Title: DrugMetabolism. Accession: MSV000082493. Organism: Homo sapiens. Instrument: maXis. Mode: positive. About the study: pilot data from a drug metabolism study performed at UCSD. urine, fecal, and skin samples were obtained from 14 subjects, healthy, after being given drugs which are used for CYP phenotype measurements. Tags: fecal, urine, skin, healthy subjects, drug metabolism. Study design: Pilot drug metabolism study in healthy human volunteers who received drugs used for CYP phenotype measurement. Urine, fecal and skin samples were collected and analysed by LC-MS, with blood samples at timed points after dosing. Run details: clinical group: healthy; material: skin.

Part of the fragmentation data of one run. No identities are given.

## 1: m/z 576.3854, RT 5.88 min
89.0543 : 41
133.0829 : 28
295.1898 : 17
337.1020 : 13
565.4007 : 20
573.3849 : 18
573.4175 : 26
573.9041 : 19
574.4120 : 32
576.3854 : 999

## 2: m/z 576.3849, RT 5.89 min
183.1346 : 25
261.1076 : 25
281.2499 : 25
295.2231 : 26
337.1049 : 45
338.1098 : 30
573.3990 : 23
573.4431 : 24
574.3758 : 22
576.3862 : 999

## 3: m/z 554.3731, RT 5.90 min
133.0815 : 50
151.1123 : 24
155.1009 : 28
177.1114 : 30
277.2151 : 68
543.8880 : 40
551.6326 : 264
552.4171 : 28
552.6339 : 97
554.3718 : 999

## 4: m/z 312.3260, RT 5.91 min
143.0303 : 22
149.0578 : 111
195.1381 : 22
205.0864 : 21
214.2072 : 22
215.1500 : 25
252.0294 : 25
255.0936 : 25
310.3448 : 43
312.3267 : 999

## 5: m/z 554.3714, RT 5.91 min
239.2367 : 83
277.2151 : 186
278.2140 : 54
295.2303 : 107
296.2285 : 44
551.3549 : 64
551.4611 : 45
551.6342 : 521
552.6376 : 135
554.3749 : 999

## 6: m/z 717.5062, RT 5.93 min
117.0897 : 295
157.1019 : 391
186.1238 : 999
215.1457 : 781
233.1759 : 309
244.1614 : 423
273.1849 : 260
447.2949 : 690
505.3336 : 557
621.4207 : 263

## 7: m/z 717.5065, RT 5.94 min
81.0266 : 522
115.0727 : 424
117.0883 : 837
186.1212 : 999
215.1447 : 620
233.1776 : 460
244.1666 : 684
273.1879 : 518
302.2094 : 620
505.3416 : 402

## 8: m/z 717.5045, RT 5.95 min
99.0789 : 609
117.0879 : 694
175.1324 : 916
185.1151 : 535
186.1236 : 744
215.1454 : 901
233.1722 : 479
244.1673 : 999
273.1849 : 549
679.4670 : 486

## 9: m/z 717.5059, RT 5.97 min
115.0726 : 564
117.0886 : 510
185.1148 : 417
186.1223 : 999
215.1446 : 801
244.1654 : 519
273.1840 : 412
302.2089 : 465
389.2513 : 429
447.2897 : 465

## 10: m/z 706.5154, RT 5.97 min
108.0819 : 942
117.0872 : 473
166.1263 : 477
175.1326 : 999
195.1469 : 437
204.1548 : 593
233.1748 : 919
262.1928 : 507
365.1368 : 440
702.9547 : 372

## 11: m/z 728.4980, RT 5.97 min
108.0851 : 25
117.0872 : 27
186.1241 : 31
215.1529 : 29
447.2895 : 36
724.9697 : 47
725.4833 : 57
725.5441 : 43
726.0139 : 42
728.4962 : 999

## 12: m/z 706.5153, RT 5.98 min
101.0929 : 290
108.0827 : 950
117.0887 : 290
137.1041 : 619
166.1278 : 335
175.1315 : 686
233.1742 : 999
365.1392 : 672
703.4621 : 290
703.4843 : 297

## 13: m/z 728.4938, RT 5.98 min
166.1264 : 39
175.1307 : 34
217.1082 : 45
337.1038 : 38
725.5054 : 36
725.8293 : 35
726.0252 : 38
726.4539 : 32
726.5545 : 34
728.4960 : 999

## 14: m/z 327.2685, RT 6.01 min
120.0838 : 80
135.1155 : 92
156.9868 : 86
186.1891 : 70
217.1049 : 101
269.1871 : 80
307.2254 : 135
321.0569 : 80
325.2001 : 999
327.2697 : 236

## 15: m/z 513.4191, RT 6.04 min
181.1258 : 21
203.0964 : 19
209.1103 : 26
227.1326 : 24
341.2219 : 16
383.2742 : 21
384.2802 : 22
511.2580 : 22
511.3994 : 37
513.4130 : 999

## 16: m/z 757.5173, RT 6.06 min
117.0882 : 75
175.1337 : 70
204.1545 : 23
381.3509 : 25
563.3860 : 27
754.5585 : 37
755.0281 : 34
755.5568 : 58
755.5851 : 67
757.5171 : 999

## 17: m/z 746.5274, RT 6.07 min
81.0256 : 419
117.0873 : 570
186.1225 : 999
215.1452 : 833
233.1750 : 437
244.1657 : 724
273.1884 : 417
447.2959 : 500
679.4603 : 514
744.8370 : 433

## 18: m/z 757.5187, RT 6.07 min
117.0789 : 29
157.1176 : 19
175.1299 : 18
447.2955 : 21
603.4225 : 20
754.5519 : 23
755.0353 : 27
755.5294 : 56
755.5862 : 38
757.5185 : 999

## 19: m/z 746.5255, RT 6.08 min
117.0875 : 646
157.1020 : 560
186.1228 : 999
215.1431 : 815
244.1642 : 782
273.1866 : 567
302.2090 : 567
505.3300 : 527
563.3752 : 656
744.8414 : 479

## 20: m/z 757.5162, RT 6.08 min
99.0779 : 14
117.0901 : 23
175.1287 : 57
233.1785 : 21
447.2780 : 14
563.3943 : 15
754.5909 : 15
755.4999 : 14
755.5508 : 30
757.5169 : 999

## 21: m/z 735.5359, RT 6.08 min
108.0832 : 543
115.0717 : 475
117.0874 : 999
137.1047 : 722
166.1259 : 551
175.1314 : 974
204.1531 : 473
233.1762 : 846
262.1974 : 423
291.2185 : 408

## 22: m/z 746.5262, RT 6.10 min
117.0876 : 770
175.1315 : 844
186.1230 : 999
215.1448 : 746
233.1749 : 598
244.1655 : 832
273.1855 : 951
302.2075 : 875
447.2958 : 629
563.3782 : 650

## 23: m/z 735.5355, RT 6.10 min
108.0821 : 908
115.0722 : 384
117.0878 : 677
137.1034 : 428
157.1208 : 378
175.1319 : 983
204.1528 : 662
233.1734 : 999
262.1978 : 439
291.2132 : 349

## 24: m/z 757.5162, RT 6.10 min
81.0270 : 18
117.0893 : 34
175.1296 : 26
244.1638 : 24
337.1040 : 28
754.5086 : 23
755.0327 : 39
755.5434 : 43
756.0059 : 27
757.5182 : 999

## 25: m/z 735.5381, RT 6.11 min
99.0759 : 351
108.0828 : 999
115.0722 : 478
117.0882 : 994
137.1048 : 945
166.1281 : 510
175.1313 : 947
204.1538 : 584
233.1756 : 844
262.1984 : 486

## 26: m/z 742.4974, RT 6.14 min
117.0883 : 176
175.1329 : 184
185.1129 : 143
186.1214 : 142
244.1649 : 118
302.2106 : 124
505.3372 : 175
739.5585 : 127
740.5230 : 149
742.4967 : 999

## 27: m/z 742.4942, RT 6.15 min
157.1270 : 108
175.1341 : 138
273.1891 : 118
299.0594 : 155
302.2083 : 187
739.5173 : 119
739.5688 : 199
740.4936 : 119
740.5750 : 129
742.4904 : 999

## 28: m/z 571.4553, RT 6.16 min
111.0931 : 53
173.1516 : 55
295.1896 : 77
317.1728 : 142
337.1053 : 67
363.1866 : 55
365.1255 : 59
367.2189 : 55
569.4366 : 303
571.4533 : 999

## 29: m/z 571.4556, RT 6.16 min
117.0930 : 24
177.1141 : 27
231.1733 : 24
277.2169 : 25
317.1766 : 67
360.1645 : 23
395.3643 : 24
568.5609 : 26
569.4346 : 121
571.4545 : 999

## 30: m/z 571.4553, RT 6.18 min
117.0846 : 27
199.1679 : 24
317.1728 : 73
365.1341 : 32
395.3654 : 26
396.3699 : 23
423.3423 : 29
424.3674 : 25
569.4336 : 106
571.4577 : 999

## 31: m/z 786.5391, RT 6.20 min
117.0889 : 63
175.1374 : 31
365.1359 : 77
783.5329 : 96
783.5779 : 86
783.8813 : 185
784.2040 : 173
784.5384 : 89
784.5945 : 57
786.5397 : 999

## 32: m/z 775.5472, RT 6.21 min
117.0891 : 554
157.1205 : 602
186.1220 : 999
215.1466 : 649
233.1775 : 470
244.1660 : 606
273.1909 : 635
302.2079 : 395
389.2576 : 413
447.2959 : 452

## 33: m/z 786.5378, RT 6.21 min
365.1383 : 72
418.7983 : 18
588.5352 : 21
783.5380 : 92
783.5956 : 38
783.8609 : 82
784.0563 : 74
784.2047 : 98
784.5544 : 65
786.5373 : 999

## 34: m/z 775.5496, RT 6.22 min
117.0883 : 856
157.1215 : 470
175.1324 : 493
186.1227 : 633
215.1441 : 861
244.1656 : 999
273.1855 : 673
389.2526 : 431
505.3354 : 478
563.3759 : 418

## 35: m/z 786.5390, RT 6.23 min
117.0892 : 41
233.1753 : 29
365.1415 : 33
621.3990 : 20
783.5380 : 46
783.8727 : 94
784.0548 : 35
784.2067 : 55
784.5547 : 42
786.5369 : 999

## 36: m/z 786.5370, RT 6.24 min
302.2042 : 21
389.2513 : 21
783.5392 : 45
783.5941 : 20
783.8679 : 45
784.0906 : 20
784.2000 : 59
784.5372 : 50
784.8790 : 20
786.5364 : 999

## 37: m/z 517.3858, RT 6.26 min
115.0691 : 145
181.0777 : 80
219.7797 : 107
233.1142 : 340
245.0298 : 96
266.0120 : 82
459.3001 : 107
515.3624 : 135
515.3965 : 302
517.3865 : 999

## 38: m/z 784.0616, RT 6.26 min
117.0892 : 298
215.1507 : 420
233.1774 : 516
273.1827 : 311
302.2023 : 269
365.1389 : 411
389.2501 : 294
447.2823 : 269
781.6299 : 273
784.0618 : 999

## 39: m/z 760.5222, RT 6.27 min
99.0763 : 334
101.0926 : 282
108.0828 : 441
117.0876 : 941
137.1048 : 383
157.1222 : 412
166.1260 : 613
175.1313 : 999
204.1536 : 475
233.1774 : 404

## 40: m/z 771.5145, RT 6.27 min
99.0773 : 300
175.1319 : 423
186.1216 : 276
215.1475 : 470
244.1667 : 365
273.1862 : 252
447.2964 : 421
505.3343 : 398
769.6707 : 294
771.5166 : 999

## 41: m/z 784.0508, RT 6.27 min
99.0782 : 670
117.0884 : 511
157.0966 : 658
244.1648 : 795
525.8738 : 602
563.3837 : 522
622.4313 : 511
781.1841 : 999
781.6310 : 579
782.1848 : 567

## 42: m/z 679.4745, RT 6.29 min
115.0741 : 53
247.8338 : 75
337.1087 : 446
338.1091 : 100
365.1357 : 999
366.1428 : 260
380.2517 : 51
423.3618 : 70
677.4400 : 66
677.4736 : 54

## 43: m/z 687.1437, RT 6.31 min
273.1950 : 116
313.2712 : 206
467.3731 : 116
666.6266 : 146
684.6439 : 139
685.3895 : 136
685.4411 : 136
685.4741 : 120
685.5115 : 166
687.1342 : 999

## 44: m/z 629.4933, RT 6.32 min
79.0505 : 43
137.1017 : 71
176.7907 : 52
179.0705 : 53
219.1077 : 43
284.1063 : 41
337.1028 : 49
415.7248 : 47
627.4866 : 268
629.4965 : 999

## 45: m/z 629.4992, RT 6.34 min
87.0364 : 29
155.1023 : 31
169.0653 : 35
209.0763 : 31
227.1306 : 32
316.2484 : 30
365.1328 : 38
570.3361 : 32
627.4860 : 124
629.4966 : 999

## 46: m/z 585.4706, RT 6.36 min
317.1743 : 44
395.3688 : 46
405.3482 : 43
423.3632 : 563
424.3692 : 209
425.3668 : 44
558.0147 : 51
583.1123 : 46
583.4691 : 78
585.4719 : 999

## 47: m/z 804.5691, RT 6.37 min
99.0772 : 457
115.0735 : 512
117.0874 : 581
175.1312 : 999
186.1243 : 601
215.1425 : 949
244.1654 : 634
273.1879 : 979
331.2308 : 671
621.4190 : 490

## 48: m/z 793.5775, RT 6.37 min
108.0823 : 301
115.0714 : 346
117.0874 : 739
137.1058 : 390
157.1203 : 325
175.1313 : 999
204.1556 : 492
215.1648 : 255
233.1746 : 759
262.1945 : 611

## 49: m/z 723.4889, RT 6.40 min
439.2040 : 130
495.2691 : 172
551.3303 : 331
552.3371 : 90
607.3889 : 403
608.4020 : 155
663.4550 : 999
664.4561 : 434
665.4626 : 135
685.4365 : 266

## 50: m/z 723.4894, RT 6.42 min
495.2658 : 166
551.3284 : 252
552.3322 : 110
607.3895 : 395
608.3961 : 179
663.4540 : 999
664.4570 : 465
665.4597 : 102
685.4341 : 245
686.4355 : 70

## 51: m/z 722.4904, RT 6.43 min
439.2013 : 94
495.2659 : 235
496.2681 : 75
551.3289 : 339
552.3341 : 117
607.3911 : 421
608.3963 : 187
663.4537 : 999
664.4576 : 401
685.4377 : 158

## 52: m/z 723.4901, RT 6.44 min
439.2056 : 65
495.2648 : 187
551.3269 : 316
552.3345 : 98
607.3914 : 424
608.3964 : 183
663.4546 : 999
664.4573 : 405
665.4609 : 112
685.4360 : 190

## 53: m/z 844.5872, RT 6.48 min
117.0845 : 139
185.1116 : 103
841.5803 : 213
841.6575 : 152
841.9637 : 105
842.1007 : 107
842.1282 : 105
842.2479 : 152
842.9072 : 107
844.5817 : 999

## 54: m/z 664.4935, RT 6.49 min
108.0823 : 153
117.0881 : 203
439.2027 : 209
440.2110 : 122
495.2668 : 828
496.2665 : 238
551.3297 : 896
552.3330 : 349
607.3897 : 999
608.3943 : 487

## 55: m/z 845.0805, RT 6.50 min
115.0699 : 105
273.1911 : 73
365.1343 : 76
841.5887 : 86
842.0964 : 119
842.2457 : 86
842.5934 : 171
843.1009 : 84
843.5790 : 616
845.0829 : 999

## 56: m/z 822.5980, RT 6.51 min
87.0397 : 281
115.0704 : 291
117.0886 : 637
137.1043 : 654
175.1311 : 999
204.1530 : 691
233.1759 : 610
291.2147 : 268
407.2974 : 261
465.3452 : 220

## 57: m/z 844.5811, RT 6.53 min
115.0726 : 33
117.0847 : 32
175.1345 : 35
215.1422 : 60
841.0862 : 41
841.9089 : 46
842.1086 : 69
842.2451 : 41
842.5876 : 83
844.5802 : 999

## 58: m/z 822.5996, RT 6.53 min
101.0927 : 270
108.0830 : 382
117.0872 : 606
166.1252 : 420
175.1311 : 990
204.1528 : 268
233.1754 : 999
262.1956 : 492
291.2145 : 543
292.2200 : 252

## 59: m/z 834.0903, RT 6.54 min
117.0879 : 752
157.1007 : 660
175.1307 : 999
186.1227 : 806
215.1476 : 618
244.1676 : 838
273.1859 : 775
447.2921 : 687
505.3372 : 674
621.4102 : 601

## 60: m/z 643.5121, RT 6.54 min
139.0754 : 36
176.0688 : 35
329.1572 : 52
337.0970 : 35
337.1205 : 29
622.5030 : 27
640.3635 : 27
641.3467 : 32
641.4883 : 84
643.5131 : 999

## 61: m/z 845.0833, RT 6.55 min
117.0908 : 24
175.1303 : 35
273.1900 : 23
563.3724 : 22
841.5911 : 48
842.1006 : 69
842.5974 : 66
843.0984 : 26
843.5776 : 214
845.0807 : 999

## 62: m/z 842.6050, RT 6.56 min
117.0895 : 356
175.1332 : 824
244.1636 : 443
313.1969 : 462
563.3858 : 568
564.3862 : 362
679.4585 : 350
737.5065 : 606
795.5181 : 362
842.6053 : 999

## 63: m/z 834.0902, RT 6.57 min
117.0877 : 588
175.1308 : 753
186.1217 : 854
215.1452 : 999
244.1668 : 916
273.1891 : 752
302.2097 : 599
447.2933 : 790
505.3342 : 728
830.5641 : 544

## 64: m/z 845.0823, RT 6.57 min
273.1959 : 16
331.2344 : 20
621.4195 : 21
735.4807 : 17
841.5856 : 21
842.1065 : 97
842.5900 : 43
843.0826 : 26
843.5793 : 135
845.0825 : 999

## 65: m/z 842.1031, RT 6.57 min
101.0925 : 395
117.0875 : 641
175.1312 : 552
273.1832 : 999
505.3444 : 462
679.4545 : 604
737.5051 : 634
834.0737 : 425
839.6601 : 470
842.1072 : 977

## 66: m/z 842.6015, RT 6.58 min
166.1259 : 265
215.1508 : 226
233.1725 : 338
244.1684 : 306
447.2888 : 348
563.3805 : 303
737.4911 : 442
833.5793 : 251
839.6439 : 306
842.5986 : 999

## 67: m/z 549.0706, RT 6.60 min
108.0826 : 999
115.0780 : 204
117.0868 : 364
118.0903 : 182
137.1029 : 311
175.1290 : 515
176.1326 : 338
199.1618 : 191
233.1833 : 333
547.4191 : 240

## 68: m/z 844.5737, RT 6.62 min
244.1658 : 35
389.2517 : 37
505.3338 : 26
563.3710 : 29
737.4958 : 42
841.9029 : 45
842.1083 : 60
842.2552 : 32
842.6070 : 71
844.5820 : 999

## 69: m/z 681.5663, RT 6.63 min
117.0892 : 178
255.2674 : 100
313.3113 : 83
337.1067 : 398
338.1092 : 138
365.1360 : 999
366.1371 : 212
622.5344 : 71
679.4445 : 106
679.5505 : 74

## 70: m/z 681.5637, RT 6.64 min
197.2243 : 85
233.1761 : 94
255.2662 : 113
313.3124 : 236
337.1041 : 478
365.1355 : 999
366.1396 : 321
621.5294 : 170
622.5332 : 92
679.5463 : 144

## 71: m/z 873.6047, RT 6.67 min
207.1428 : 69
217.1001 : 69
303.2100 : 65
447.2915 : 92
531.3204 : 94
564.4340 : 117
870.6783 : 95
871.6097 : 131
871.6837 : 99
873.6051 : 999

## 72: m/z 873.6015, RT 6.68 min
217.1038 : 67
233.1753 : 47
272.1852 : 64
389.2672 : 50
737.5107 : 56
870.6093 : 79
870.6709 : 65
871.1302 : 154
871.5958 : 110
873.5987 : 999

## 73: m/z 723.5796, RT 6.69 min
262.2491 : 298
495.2646 : 215
551.3312 : 483
607.3938 : 330
608.3956 : 325
663.4453 : 639
664.4559 : 569
685.4364 : 156
708.5809 : 191
723.5757 : 999

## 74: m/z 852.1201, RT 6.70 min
99.0769 : 367
115.0719 : 437
117.0896 : 721
137.1032 : 372
175.1321 : 849
204.1541 : 459
233.1735 : 999
262.1958 : 482
291.2155 : 379
407.3027 : 311

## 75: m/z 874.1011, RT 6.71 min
217.1045 : 37
291.2180 : 29
795.5531 : 33
870.1208 : 26
870.6232 : 38
871.1298 : 76
871.6101 : 67
872.1272 : 68
872.5945 : 160
874.1010 : 999

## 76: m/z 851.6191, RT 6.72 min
108.0814 : 261
117.0864 : 509
137.1056 : 233
157.1189 : 230
175.1314 : 999
204.1526 : 276
233.1776 : 519
262.1974 : 209
291.2177 : 212
320.2425 : 262

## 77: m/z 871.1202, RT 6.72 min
185.1144 : 417
215.1468 : 383
389.2532 : 424
505.3399 : 397
603.9066 : 322
679.4639 : 356
738.5305 : 280
795.5585 : 356
869.6085 : 301
871.1208 : 999

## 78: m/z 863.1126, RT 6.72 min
117.0880 : 742
175.1318 : 506
186.1238 : 728
215.1458 : 689
233.1737 : 545
244.1638 : 678
273.1858 : 999
302.2098 : 545
389.2572 : 410
621.4248 : 502

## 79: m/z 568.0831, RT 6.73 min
99.0795 : 335
108.0830 : 999
117.0872 : 826
137.1046 : 613
175.1275 : 325
233.1755 : 460
282.2834 : 213
310.3102 : 406
367.2694 : 200
411.3676 : 498

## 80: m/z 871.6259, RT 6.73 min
99.0787 : 425
233.1826 : 431
389.2667 : 431
505.3354 : 353
563.3770 : 451
621.4175 : 392
679.4498 : 353
737.4953 : 444
870.1105 : 516
871.6191 : 999

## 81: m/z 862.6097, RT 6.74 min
117.0877 : 746
175.1316 : 496
186.1232 : 741
215.1466 : 978
233.1751 : 499
244.1660 : 999
273.1865 : 959
302.2091 : 585
447.2940 : 689
859.0730 : 679

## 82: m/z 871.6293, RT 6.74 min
99.0773 : 472
117.0890 : 326
186.1228 : 340
273.1862 : 202
447.3119 : 254
505.3329 : 584
563.3684 : 311
737.5024 : 326
796.5450 : 269
871.6267 : 999

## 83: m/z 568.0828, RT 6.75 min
108.0823 : 369
117.0879 : 375
137.1032 : 289
157.1244 : 152
166.1265 : 232
175.1318 : 464
233.1682 : 294
411.3619 : 999
412.3656 : 228
566.5656 : 164

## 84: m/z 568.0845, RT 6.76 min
87.0390 : 269
108.0822 : 629
117.0871 : 999
166.1287 : 230
175.1302 : 308
234.1766 : 148
282.2841 : 217
411.3669 : 484
412.3627 : 160
565.3168 : 168

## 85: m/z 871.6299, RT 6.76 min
175.1306 : 576
235.1601 : 552
389.2565 : 740
447.2908 : 964
505.3333 : 776
564.3764 : 647
621.4163 : 999
854.5975 : 682
868.6358 : 647
869.6612 : 588

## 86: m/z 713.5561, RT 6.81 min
175.1311 : 70
177.1613 : 112
204.1548 : 77
264.1909 : 64
476.8534 : 85
621.4099 : 66
679.4509 : 77
710.4554 : 73
710.5695 : 72
713.5514 : 999

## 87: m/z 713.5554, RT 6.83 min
117.0876 : 40
233.1815 : 45
251.0368 : 44
283.2693 : 36
356.7669 : 40
366.1319 : 51
710.5676 : 45
711.4084 : 60
711.5779 : 50
713.5519 : 999

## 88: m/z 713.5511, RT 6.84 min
166.1216 : 37
171.0990 : 42
186.1264 : 39
209.0427 : 43
233.1753 : 41
563.3820 : 74
698.6219 : 41
711.4229 : 38
711.5740 : 46
713.5532 : 999

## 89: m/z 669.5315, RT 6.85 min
311.2942 : 80
331.2474 : 66
339.2247 : 124
355.2123 : 72
393.3335 : 66
648.6468 : 91
652.6240 : 214
667.3209 : 82
667.3862 : 74
669.5257 : 999

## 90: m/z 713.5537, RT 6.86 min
117.0876 : 156
175.1110 : 95
247.8300 : 90
291.2236 : 82
411.3447 : 82
477.8452 : 97
710.5618 : 85
711.1382 : 123
711.5912 : 166
713.5505 : 999

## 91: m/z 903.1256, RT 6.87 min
157.1213 : 51
215.1443 : 63
290.1581 : 66
737.5067 : 63
796.5577 : 64
899.1317 : 95
900.1584 : 79
900.2695 : 79
900.6398 : 104
903.1193 : 999

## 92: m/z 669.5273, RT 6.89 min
234.8335 : 30
267.0134 : 34
365.1319 : 74
423.3409 : 25
602.9821 : 25
651.6440 : 35
652.6215 : 62
666.6326 : 50
667.5842 : 36
669.5284 : 999

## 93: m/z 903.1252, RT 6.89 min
264.1935 : 43
388.2527 : 52
505.3390 : 60
841.0629 : 44
853.5883 : 51
899.5948 : 52
900.1555 : 137
900.6426 : 280
901.6051 : 299
903.1256 : 999

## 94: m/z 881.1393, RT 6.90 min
101.0929 : 309
108.0832 : 393
115.0733 : 393
117.0877 : 638
166.1247 : 503
175.1325 : 999
217.1015 : 477
233.1734 : 967
291.2180 : 893
349.2601 : 300

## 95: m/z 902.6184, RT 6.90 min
99.0764 : 60
179.0562 : 22
265.1887 : 20
563.3715 : 47
621.4208 : 28
737.5223 : 42
899.9510 : 32
900.1456 : 71
900.6508 : 95
902.6217 : 999

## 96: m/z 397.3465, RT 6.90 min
119.0832 : 103
131.0822 : 103
133.1020 : 155
147.1153 : 124
149.1234 : 106
213.1949 : 98
299.1487 : 103
337.1039 : 152
395.3654 : 539
397.3523 : 999

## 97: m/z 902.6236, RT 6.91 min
215.1451 : 33
227.2021 : 25
273.1854 : 24
505.3414 : 28
679.4465 : 29
899.6309 : 44
899.7217 : 29
900.1469 : 84
900.6553 : 134
902.6215 : 999

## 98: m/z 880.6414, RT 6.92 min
99.0758 : 291
101.0919 : 483
117.0883 : 648
157.1208 : 324
166.1263 : 551
175.1333 : 693
204.1555 : 653
233.1769 : 999
262.1968 : 265
291.2227 : 364

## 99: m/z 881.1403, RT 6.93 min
99.0763 : 353
117.0893 : 450
137.1052 : 401
166.1266 : 490
175.1327 : 999
204.1539 : 335
217.1015 : 269
233.1754 : 991
291.2179 : 635
349.2582 : 350

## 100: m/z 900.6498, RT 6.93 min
186.1261 : 808
215.1468 : 701
273.1890 : 820
302.2055 : 785
389.2520 : 737
447.2891 : 713
505.3416 : 844
621.4196 : 939
679.4525 : 999
900.6512 : 987
